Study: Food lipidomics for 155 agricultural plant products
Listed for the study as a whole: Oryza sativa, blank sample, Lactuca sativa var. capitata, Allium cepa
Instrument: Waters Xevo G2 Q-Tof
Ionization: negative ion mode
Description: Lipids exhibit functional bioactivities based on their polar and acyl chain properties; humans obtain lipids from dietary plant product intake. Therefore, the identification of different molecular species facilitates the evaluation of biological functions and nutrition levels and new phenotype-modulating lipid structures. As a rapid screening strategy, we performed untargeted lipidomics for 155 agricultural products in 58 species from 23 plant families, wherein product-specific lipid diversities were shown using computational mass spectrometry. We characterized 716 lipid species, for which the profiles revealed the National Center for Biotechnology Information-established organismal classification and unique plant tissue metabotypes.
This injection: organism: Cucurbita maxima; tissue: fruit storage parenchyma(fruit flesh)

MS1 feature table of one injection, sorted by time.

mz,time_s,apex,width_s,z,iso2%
430.626,601,2.2e2,5,-,-
100.934,602,4.9e2,5,-,-
485.286,602,2.5e2,2,-,-
136.050,602,2.4e2,2,-,-
146.875,602,4.6e2,2,-,-
729.422,602,2.2e2,2,-,-
320.718,603,5.9e2,2,-,-
142.881,603,4.5e2,6,-,-
673.467,603,3.9e2,2,-,-
692.437,603,2.9e2,4,-,-
144.882,604,4.7e2,7,-,-
158.974,604,4.2e2,2,-,-
187.942,604,3.4e2,2,-,-
286.756,604,3.6e2,2,-,-
106.042,604,3.3e2,3,-,-
697.481,605,3.6e2,9,-,-
182.835,605,3.3e2,2,-,-
162.837,606,4.5e2,1,-,-
695.445,606,2.4e2,3,-,-
695.466,606,5.0e2,9,-,-
769.424,606,3.0e2,2,-,-
199.802,606,2.5e2,2,-,-
691.426,606,7.6e2,3,-,-
123.056,606,3.5e2,3,-,-
157.925,606,3.3e2,2,-,-
693.452,607,5.3e2,6,-,-
320.720,607,3.2e2,3,-,-
201.954,608,3.8e2,2,-,-
187.936,608,4.0e2,2,-,-
756.443,608,3.0e2,2,-,-
138.016,608,2.2e2,2,-,-
169.878,609,2.2e2,2,-,-
790.405,609,3.1e2,2,-,-
219.843,609,3.8e2,2,-,-
732.443,609,2.5e2,1,-,-
134.037,609,2.5e2,1,-,-
195.806,610,2.9e2,2,-,-
485.279,610,2.4e2,1,-,-
769.434,610,2.7e2,1,-,-
139.005,610,2.4e2,3,-,-
146.966,610,2.3e2,2,-,-
123.058,610,3.8e2,1,-,-
324.700,610,2.8e2,1,-,-
672.467,611,4.0e2,3,-,-
100.935,611,2.6e2,4,-,-
197.808,611,5.7e2,4,-,-
320.716,611,4.2e2,7,-,-
693.435,611,5.7e2,1,-,-
697.488,611,3.8e2,1,-,-
151.048,611,2.5e2,1,-,-
691.436,612,7.6e2,2,-,-
486.284,612,2.3e2,1,-,-
673.476,612,3.3e2,2,-,-
199.807,612,2.2e2,2,-,-
124.048,613,2.8e2,3,-,-
123.057,613,2.7e2,2,-,-
693.452,613,5.7e2,5,-,-
106.040,613,3.0e2,3,-,-
158.974,614,2.7e2,2,-,-
430.631,614,2.2e2,2,-,-
755.426,614,2.2e2,4,-,-
100.930,615,4.4e2,1,-,-
672.479,615,3.0e2,3,-,-
694.438,615,2.9e2,2,-,-
187.943,615,3.6e2,4,-,-
697.482,616,3.0e2,5,-,-
144.882,617,6.6e2,6,-,-
158.973,617,4.6e2,1,-,-
219.845,617,4.2e2,2,-,-
201.953,617,2.9e2,3,-,-
142.882,617,3.3e2,3,-,-
695.470,618,6.5e2,6,-,-
100.932,618,4.6e2,2,-,-
320.710,618,3.8e2,2,-,-
767.409,618,3.0e2,1,-,-
137.035,618,4.4e2,2,-,-
197.809,618,3.6e2,1,-,-
134.033,619,3.9e2,2,-,-
670.465,619,7.3e2,2,-,-
123.055,619,2.9e2,5,-,-
694.461,619,2.5e2,1,-,-
142.880,620,3.3e2,2,-,-
137.008,620,3.2e2,4,-,-
691.434,621,5.6e2,3,-,-
318.711,621,3.0e2,1,-,-
672.471,621,6.1e2,9,-,-
106.041,621,2.7e2,1,-,-
219.843,622,3.7e2,1,-,-
199.803,622,2.8e2,2,-,-
100.933,622,2.3e2,2,-,-
139.005,622,3.8e2,1,-,-
697.484,622,3.7e2,4,1,-
320.718,622,3.1e2,2,-,-
187.944,622,4.2e2,2,-,-
158.976,623,3.5e2,2,-,-
134.034,623,2.3e2,3,-,-
144.879,623,4.1e2,4,-,-
322.715,623,4.0e2,10,-,-
694.459,623,2.8e2,3,-,-
136.052,624,2.4e2,1,-,-
693.458,624,6.1e2,2,-,-
197.809,624,4.6e2,3,-,-
673.459,625,2.7e2,2,-,-
695.459,625,6.2e2,4,-,-
691.427,625,4.3e2,4,-,-
755.431,625,2.9e2,2,-,-
148.051,625,2.6e2,3,-,-
485.283,625,2.2e2,1,-,-
142.881,626,4.0e2,2,-,-
428.627,626,2.3e2,2,-,-
754.440,626,2.7e2,2,-,-
199.802,627,3.6e2,2,-,-
694.452,627,2.2e2,2,-,-
320.721,627,4.4e2,2,-,-
144.882,627,4.1e2,3,-,-
134.035,627,5.0e2,2,-,-
673.493,627,2.4e2,2,-,-
693.447,628,3.8e2,1,-,-
199.808,628,3.0e2,1,-,-
692.445,628,2.8e2,2,-,-
124.050,628,2.4e2,3,-,-
187.941,628,3.3e2,2,-,-
106.041,629,3.2e2,3,-,-
695.461,629,4.8e2,2,-,-
197.809,630,6.5e2,3,-,-
100.931,630,3.6e2,2,-,-
698.480,630,2.2e2,2,-,-
322.720,630,3.2e2,2,-,-
139.007,630,2.2e2,4,-,-
322.709,631,3.1e2,3,-,-
695.469,631,4.8e2,4,-,-
672.463,631,4.4e2,2,-,-
158.977,631,3.0e2,3,-,-
320.721,632,3.9e2,5,-,-
695.456,632,5.1e2,2,-,-
756.436,632,3.0e2,2,-,-
732.436,633,3.9e2,2,-,-
789.404,633,3.2e2,1,-,-
485.284,633,2.6e2,3,-,-
139.005,634,2.9e2,6,-,-
692.435,634,3.2e2,2,-,-
100.933,634,2.3e2,6,-,-
670.452,634,7.2e2,11,-,-
219.849,634,3.2e2,2,-,-
146.966,634,2.3e2,3,-,-
673.472,635,4.2e2,3,-,-
181.938,635,2.4e2,2,-,-
693.447,636,5.7e2,7,-,-
201.959,636,2.7e2,2,-,-
322.715,636,5.1e2,6,-,-
137.013,636,3.3e2,1,-,-
221.845,636,2.2e2,1,-,-
756.441,636,2.1e2,2,-,-
182.838,636,4.1e2,3,-,-
204.937,636,2.8e2,1,-,-
136.052,636,2.7e2,3,-,-
107.026,636,2.4e2,1,-,-
672.470,637,5.0e2,2,-,-
694.460,637,3.4e2,3,-,-
134.040,637,3.3e2,4,-,-
694.446,637,4.4e2,1,-,-
110.034,637,2.3e2,1,-,-
692.436,637,4.0e2,2,-,-
138.023,638,2.6e2,1,-,-
197.806,639,4.6e2,3,-,-
698.482,639,2.2e2,2,-,-
199.806,639,2.6e2,4,-,-
695.466,640,5.7e2,5,-,-
180.862,640,3.1e2,2,-,-
142.885,640,3.0e2,3,-,-
142.880,640,4.2e2,2,-,-
485.278,640,2.6e2,1,-,-
144.881,641,7.1e2,2,-,-
219.847,641,2.7e2,3,-,-
672.476,642,3.6e2,5,-,-
754.430,642,2.4e2,1,-,-
937.534,642,2.9e2,3,-,-
673.469,642,3.3e2,2,-,-
693.451,643,5.4e2,5,-,-
128.035,643,3.6e2,2,-,-
255.823,644,3.4e2,1,-,-
158.977,644,2.9e2,3,-,-
320.716,644,2.8e2,3,-,-
158.972,644,3.0e2,2,-,-
197.810,645,6.5e2,4,-,-
187.940,645,2.3e2,3,-,-
199.803,645,3.0e2,2,-,-
485.285,645,3.0e2,4,-,-
694.457,645,3.0e2,4,-,-
157.931,645,2.4e2,2,-,-
195.812,646,4.6e2,6,-,-
756.453,646,2.6e2,2,-,-
136.053,646,2.7e2,1,-,-
100.933,646,2.6e2,2,-,-
144.884,646,2.9e2,1,-,-
137.008,646,2.5e2,2,-,-
146.966,646,2.3e2,2,-,-
696.469,647,4.7e2,1,-,-
673.471,647,4.2e2,1,-,-
106.039,647,2.4e2,2,-,-
187.945,647,3.4e2,2,-,-
123.056,647,3.3e2,2,-,-
320.721,648,3.0e2,2,-,-
195.809,649,4.4e2,3,-,-
158.977,649,2.6e2,3,-,-
124.052,649,3.2e2,2,-,-
219.845,649,3.0e2,2,-,-
197.810,649,3.0e2,2,-,-
199.802,650,4.8e2,1,-,-
144.881,650,4.1e2,4,-,-
670.452,650,6.2e2,13,-,-
697.472,650,3.7e2,2,-,-
696.473,650,2.4e2,3,-,-
694.444,650,2.3e2,1,-,-
221.846,651,2.7e2,3,-,-
195.813,651,5.3e2,2,-,-
100.932,651,4.5e2,1,-,-
160.846,651,2.8e2,2,-,-
693.442,651,7.4e2,2,-,-
139.008,651,4.6e2,2,-,-
144.886,651,3.2e2,1,-,-
695.463,651,5.2e2,9,-,-
106.041,651,4.2e2,2,-,-
199.807,652,5.5e2,2,-,-
142.884,652,4.0e2,4,-,-
144.881,652,4.3e2,1,-,-
697.484,652,3.8e2,3,-,-
100.931,653,4.1e2,2,-,-
737.436,653,2.4e2,3,-,-
142.881,653,3.7e2,6,-,-
245.945,653,2.8e2,2,-,-
324.713,654,2.3e2,4,-,-
112.997,654,2.7e2,4,-,-
221.842,654,2.4e2,6,-,-
691.433,654,7.2e2,4,-,-
694.461,654,3.3e2,5,-,-
672.461,654,5.2e2,1,-,-
320.714,654,2.4e2,6,-,-
158.978,655,5.4e2,2,-,-
693.449,655,4.8e2,7,-,-
695.472,655,3.3e2,2,-,-
219.848,655,2.7e2,2,-,-
697.475,656,4.7e2,3,-,-
322.718,656,4.6e2,3,-,-
127.049,656,4.5e2,1,-,-
245.946,656,3.8e2,3,-,-
146.963,656,2.8e2,2,-,-
134.039,657,3.9e2,1,-,-
100.934,657,2.3e2,2,-,-
695.464,657,4.1e2,2,-,-
729.431,657,2.4e2,4,-,-
673.475,657,2.3e2,3,-,-
696.469,658,2.4e2,2,-,-
123.055,658,3.9e2,2,-,-
124.054,658,2.2e2,4,-,-
756.441,659,2.6e2,3,-,-
158.978,659,4.4e2,2,-,-
139.010,659,3.0e2,1,-,-
195.807,659,3.1e2,2,-,-
324.713,659,2.5e2,2,-,-
692.441,660,2.7e2,4,-,-
694.451,660,2.3e2,4,-,-
146.967,660,2.2e2,2,-,-
219.845,660,3.0e2,3,-,-
673.485,660,2.6e2,3,-,-
187.942,661,4.0e2,1,-,-
698.480,661,3.1e2,2,-,-
142.883,661,3.5e2,1,-,-
322.716,662,3.3e2,2,-,-
197.812,662,3.0e2,2,-,-
139.006,662,3.0e2,2,-,-
134.037,662,3.3e2,2,-,-
324.716,662,2.3e2,2,-,-
100.934,662,2.8e2,4,-,-
729.427,663,2.2e2,2,-,-
672.465,663,4.6e2,2,-,-
174.959,663,2.3e2,1,-,-
695.464,664,6.6e2,4,-,-
199.808,664,3.7e2,3,-,-
694.465,665,2.4e2,1,-,-
144.881,665,4.6e2,12,-,-
318.719,665,2.2e2,5,-,-
485.282,665,2.2e2,3,-,-
142.885,665,2.5e2,2,-,-
195.809,665,3.8e2,2,-,-
123.054,666,3.2e2,3,-,-
219.843,666,2.4e2,3,-,-
670.457,667,5.4e2,4,-,-
221.846,667,5.1e2,1,-,-
256.864,667,3.8e2,2,-,-
187.940,668,4.6e2,2,-,-
672.474,668,3.3e2,3,-,-
157.933,668,2.7e2,2,-,-
691.440,668,5.0e2,1,-,-
670.451,668,6.4e2,6,-,-
139.008,668,2.7e2,2,-,-
158.979,669,4.2e2,2,-,-
130.042,669,2.3e2,7,-,-
123.056,670,3.1e2,4,-,-
324.712,670,2.8e2,3,-,-
485.284,670,2.7e2,3,-,-
106.040,670,2.9e2,3,-,-
672.474,671,3.7e2,2,-,-
195.814,671,4.0e2,1,-,-
320.723,671,3.8e2,4,-,-
197.807,672,3.4e2,2,-,-
697.475,673,4.8e2,2,-,-
670.449,673,4.5e2,2,-,-
673.478,673,3.7e2,2,-,-
127.048,673,2.2e2,2,-,-
695.454,673,3.3e2,2,-,-
694.454,673,3.0e2,8,-,-
142.881,673,5.4e2,3,-,-
187.940,673,2.8e2,4,-,-
322.715,674,3.5e2,4,-,-
182.838,674,2.6e2,2,-,-
124.051,674,2.2e2,2,-,-
221.841,674,2.2e2,2,-,-
673.489,675,2.9e2,2,-,-
197.807,675,4.1e2,2,-,-
137.032,675,3.3e2,2,-,-
696.473,675,2.3e2,4,-,-
692.455,676,3.3e2,2,-,-
219.846,676,2.9e2,2,-,-
158.976,676,2.6e2,4,-,-
324.708,676,2.4e2,2,-,-
698.476,677,2.4e2,2,-,-
195.812,677,4.4e2,2,-,-
109.044,677,5.9e2,2,-,-
144.881,678,4.5e2,7,-,-
322.714,678,3.9e2,2,-,-
139.005,678,2.3e2,3,-,-
219.848,679,4.9e2,1,-,-
692.429,679,3.7e2,2,-,-
124.050,679,2.7e2,2,-,-
128.035,679,2.5e2,2,-,-
146.965,679,2.4e2,2,-,-
693.443,679,6.4e2,2,-,-
158.970,679,3.2e2,1,-,-
695.462,679,4.7e2,2,-,-
195.809,679,3.6e2,6,-,-
696.455,679,3.0e2,2,-,-
322.719,679,4.6e2,2,-,-
187.942,680,2.9e2,3,-,-
221.843,680,3.0e2,1,-,-
219.854,680,6.1e2,2,-,-
695.459,681,4.1e2,2,-,-
324.715,681,3.4e2,2,-,-
142.880,681,3.4e2,2,-,-
158.974,681,2.8e2,2,-,-
756.446,681,2.5e2,3,-,-
734.458,681,2.2e2,1,-,-
322.715,681,4.7e2,3,-,-
106.044,681,2.6e2,3,-,-
219.839,682,2.5e2,3,-,-
100.931,682,4.5e2,2,-,-
127.046,682,3.0e2,2,-,-
123.051,683,3.9e2,2,-,-
324.707,683,2.7e2,1,-,-
144.881,683,4.2e2,2,-,-
187.947,683,3.3e2,2,-,-
696.473,683,2.4e2,2,-,-
697.481,683,4.5e2,9,-,-
485.284,683,3.1e2,1,-,-
234.870,683,2.9e2,2,-,-
693.444,684,5.9e2,3,-,-
670.455,684,5.9e2,2,-,-
195.803,684,3.3e2,2,-,-
673.483,685,3.4e2,2,-,-
197.809,685,4.4e2,3,-,-
134.037,685,3.7e2,3,-,-
157.931,686,4.7e2,1,-,-
160.843,686,2.3e2,3,-,-
767.414,686,2.2e2,3,-,-
158.975,686,3.2e2,2,-,-
100.932,686,3.8e2,3,-,-
195.809,686,3.4e2,2,-,-
697.487,687,2.2e2,2,-,-
691.433,687,4.6e2,2,-,-
144.881,687,5.1e2,3,-,-
123.057,687,3.3e2,7,-,-
694.454,688,3.2e2,2,-,-
696.460,688,3.2e2,1,-,-
182.836,688,2.4e2,3,-,-
142.881,688,3.6e2,3,-,-
124.051,688,3.1e2,2,-,-
199.807,688,2.3e2,3,-,-
195.812,689,3.7e2,2,-,-
697.483,689,4.1e2,3,-,-
195.815,690,3.3e2,2,-,-
485.287,690,2.9e2,2,-,-
127.052,690,2.5e2,2,-,-
106.040,690,3.6e2,2,-,-
146.964,690,3.5e2,2,-,-
121.043,690,2.4e2,2,-,-
691.435,690,6.3e2,4,-,-
754.428,690,2.3e2,4,-,-
693.449,691,7.1e2,4,-,-
324.719,691,2.9e2,2,-,-
158.975,691,2.9e2,2,-,-
